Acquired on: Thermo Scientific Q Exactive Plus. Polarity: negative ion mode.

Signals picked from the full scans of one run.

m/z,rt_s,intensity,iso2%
253.145,729,1.5e5,-
331.249,729,7.9e4,-
329.233,730,5.6e5,-
393.228,730,1.5e5,-
197.808,730,1.3e5,-
390.286,730,1.2e5,-
195.811,730,1.1e5,-
583.293,730,1.1e5,-
325.202,730,9.8e4,-
464.269,730,8.7e4,-
249.056,730,8.1e4,-
306.174,731,4.9e5,-
422.312,731,2.7e5,-
533.310,731,1.1e5,-
391.285,731,9.7e5,-
511.327,731,3.0e5,-
459.273,731,2.9e5,-
293.176,731,2.5e5,-
537.216,731,2.5e5,-
481.317,731,1.3e5,-
581.279,732,6.7e5,-
506.348,732,1.0e5,-
311.186,733,5.7e5,-
531.297,733,1.2e5,-
353.233,733,1.2e5,-
427.210,733,1.2e5,-
353.083,733,9.2e5,-
442.071,733,9.2e5,-
464.092,733,5.7e5,-
859.679,733,5.6e5,-
441.195,733,4.4e5,-
799.595,733,4.4e5,-
468.259,733,4.0e5,-
132.868,733,3.8e5,-
835.557,733,3.3e5,-
313.072,733,3.0e5,-
187.134,733,2.7e5,-
836.584,733,2.6e5,-
467.301,733,2.5e5,-
438.099,733,2.5e5,-
84.008,733,2.4e5,-
483.296,733,2.3e5,-
490.281,733,1.8e5,-
873.660,733,1.6e5,-
869.535,733,1.6e5,-
905.633,733,1.4e5,-
452.965,733,1.4e5,-
553.320,733,1.3e5,-
481.280,733,1.3e5,-
335.186,733,1.2e5,-
136.863,733,1.1e5,-
297.150,733,1.1e5,-
512.268,733,1.0e5,-
375.184,733,1.0e5,-
923.644,733,9.5e4,-
523.327,733,9.0e4,-
584.326,733,8.7e4,-
663.291,733,8.6e4,-
391.213,733,8.6e4,-
351.218,733,8.3e4,-
555.354,733,8.2e4,-
367.213,733,8.2e4,-
535.328,733,8.2e4,-
563.269,733,8.1e4,-
90.844,734,7.1e5,-
97.439,734,6.7e5,-
593.130,734,4.7e5,-
507.205,734,4.1e5,-
113.323,734,3.4e5,-
851.592,734,3.1e5,37
525.216,734,2.6e5,-
101.821,734,2.5e5,-
187.942,734,2.4e5,-
408.261,734,2.3e5,-
857.663,734,2.3e5,-
93.064,734,2.1e5,-
521.348,734,1.9e5,-
526.218,734,1.7e5,-
421.260,734,1.4e5,-
600.322,734,1.4e5,-
548.209,734,1.3e5,-
407.548,734,1.1e5,-
114.934,734,1.1e5,-
495.242,734,1.1e5,-
612.357,734,9.5e4,-
232.931,734,9.4e4,-
315.136,734,9.4e4,-
537.343,734,9.2e4,-
467.278,734,9.1e4,-
471.261,734,8.5e4,-
450.906,734,8.1e4,-
285.077,735,7.4e5,-
861.568,735,2.9e5,-
301.627,735,2.9e5,-
915.545,735,2.2e5,-
543.300,735,1.4e5,-
408.154,735,1.0e5,-
553.210,735,3.9e5,35
377.233,735,2.5e5,-
424.180,735,1.4e5,-
395.190,735,1.4e5,-
465.238,735,8.2e4,-
563.322,736,5.7e5,-
448.307,736,3.0e5,-
514.278,736,2.2e5,-
255.066,736,1.9e5,-
549.343,736,1.7e5,-
443.098,736,1.5e5,-
543.255,736,1.4e5,-
313.238,737,8.3e5,-
637.156,737,6.8e5,-
285.207,737,1.1e5,-
101.981,737,2.8e5,-
124.001,737,1.3e5,-
431.171,738,1.5e5,-
331.249,738,9.4e4,-
515.269,739,9.0e5,-
557.315,739,6.4e5,-
481.353,739,4.8e5,-
591.318,739,3.6e5,-
821.579,739,2.8e5,-
447.311,739,2.2e5,-
269.176,739,1.9e5,-
421.223,739,1.4e5,-
527.260,739,1.3e5,-
537.250,739,1.1e5,-
471.243,739,1.1e5,-
315.254,739,1.1e5,-
805.582,739,6.4e5,-
843.684,739,6.3e5,-
985.665,739,5.8e5,-
537.216,739,5.6e5,25
529.284,739,5.0e5,-
495.333,739,4.7e5,-
427.261,739,4.4e5,-
571.294,739,4.0e5,-
514.338,739,3.4e5,-
317.176,739,3.3e5,-
465.304,739,2.6e5,-
536.358,739,2.1e5,-
109.324,739,2.0e5,-
423.275,739,1.9e5,-
353.083,739,1.9e5,-
509.312,739,1.8e5,-
487.319,739,1.4e5,-
539.359,739,1.4e5,-
883.553,739,1.3e5,-
280.124,739,1.1e5,-
599.321,739,1.1e5,-
578.217,739,9.8e4,-
463.271,739,9.3e4,-
303.160,739,9.2e4,-
457.280,739,8.8e4,-
656.330,740,5.6e5,-
615.316,740,5.1e5,-
727.187,740,4.2e5,-
417.265,740,3.3e5,-
449.327,740,3.0e5,-
629.311,740,1.9e5,-
343.195,740,1.4e5,-
678.311,740,1.3e5,-
1001.660,740,1.2e5,-
469.317,740,1.0e5,-
462.253,740,9.3e4,-
509.293,740,9.2e4,-
327.218,741,5.8e5,-
571.085,741,3.5e5,-
678.350,741,2.6e5,-
511.309,741,1.3e5,-
693.258,741,8.9e4,-
441.228,742,1.7e5,-
447.275,742,8.9e4,-
540.301,742,8.4e4,-
631.327,743,6.9e5,32
695.275,743,5.6e5,22
987.680,743,3.2e5,-
1189.714,743,3.0e5,-
1111.684,743,2.9e5,-
680.328,743,2.2e5,-
641.356,743,2.2e5,-
477.322,743,2.0e5,-
1003.676,743,1.9e5,-
341.197,743,1.9e5,-
1047.741,743,1.5e5,-
702.348,743,1.5e5,-
148.839,743,1.3e5,-
491.301,743,1.2e5,-
685.319,743,8.0e4,-
551.305,743,9.3e5,-
379.076,743,5.6e5,-
1189.510,743,4.7e5,-
378.192,743,2.5e5,-
464.093,743,1.7e5,-
693.055,743,1.5e5,-
442.072,743,1.4e5,-
356.172,743,1.2e5,-
656.125,743,1.2e5,-
543.336,743,1.0e5,-
591.319,744,4.6e5,-
447.083,744,3.4e5,-
